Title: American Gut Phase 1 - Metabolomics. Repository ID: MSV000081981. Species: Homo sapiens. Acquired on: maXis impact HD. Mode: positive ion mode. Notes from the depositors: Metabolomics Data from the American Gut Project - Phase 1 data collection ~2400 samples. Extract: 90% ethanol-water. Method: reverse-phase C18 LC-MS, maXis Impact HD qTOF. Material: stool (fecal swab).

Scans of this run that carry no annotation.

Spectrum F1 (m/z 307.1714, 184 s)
124.0737 (159), 126.0878 (86), 136.0746 (89), 138.0901 (101), 152.0699 (81), 164.0693 (263), 165.0712 (75), 261.0999 (999), 262.1028 (236), 291.1727 (87)

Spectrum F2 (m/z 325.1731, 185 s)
89.0585 (77), 126.0864 (74), 133.0833 (55), 136.0734 (210), 164.0681 (802), 165.0732 (99), 182.0796 (999), 183.0814 (88)

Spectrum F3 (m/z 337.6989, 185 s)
89.0571 (999), 133.0842 (705), 144.0777 (403), 166.0879 (601), 177.1113 (234), 188.1028 (627), 221.1401 (249), 233.0715 (380), 315.1545 (284), 329.1872 (284)

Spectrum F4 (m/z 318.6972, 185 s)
80.0527 (104), 89.0577 (818), 102.0650 (233), 111.0701 (73), 124.0811 (146), 133.0840 (999), 146.0919 (111), 155.0959 (423), 177.1105 (560), 221.1375 (69)

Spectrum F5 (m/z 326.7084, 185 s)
89.0578 (258), 126.0903 (53), 133.0819 (149), 136.0734 (199), 144.0755 (84), 164.0678 (645), 165.0713 (61), 177.1094 (110), 182.0788 (999), 183.0807 (116)

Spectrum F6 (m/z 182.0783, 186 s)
122.0591 (121), 136.0739 (556), 141.9575 (196), 159.9674 (48), 164.0431 (79), 164.0692 (999), 165.0700 (79), 176.9861 (98)

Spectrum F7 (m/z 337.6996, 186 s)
89.0576 (999), 133.0842 (925), 144.0735 (352), 152.0600 (155), 163.0245 (197), 166.0892 (544), 188.1017 (264), 210.1164 (461), 315.1534 (352), 329.1895 (211)

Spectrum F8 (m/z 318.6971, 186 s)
80.0531 (266), 89.0583 (999), 102.0649 (440), 124.0794 (144), 133.0839 (940), 146.0919 (190), 155.0954 (331), 177.1092 (477), 196.0950 (114), 221.1362 (248)

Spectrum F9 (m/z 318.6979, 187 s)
80.0519 (60), 87.0416 (65), 89.0577 (861), 102.0651 (116), 124.0797 (169), 133.0831 (999), 155.0962 (118), 177.1090 (294), 196.0964 (83), 221.1375 (139)

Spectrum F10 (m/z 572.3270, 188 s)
128.0740 (145), 281.2138 (95), 397.2043 (99), 456.3446 (360), 457.3490 (93), 474.3555 (762), 475.3552 (128), 554.3112 (999), 555.3133 (229), 570.3134 (107)

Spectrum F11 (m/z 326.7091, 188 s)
83.0846 (143), 89.0563 (147), 133.0846 (164), 136.0722 (167), 164.0680 (490), 177.1083 (150), 182.0788 (999), 183.0820 (137), 318.1951 (130), 325.1261 (109)

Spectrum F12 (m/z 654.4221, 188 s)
89.0580 (171), 133.0849 (272), 177.1107 (89), 635.3864 (367), 636.3850 (91), 652.4120 (999), 654.4124 (73)
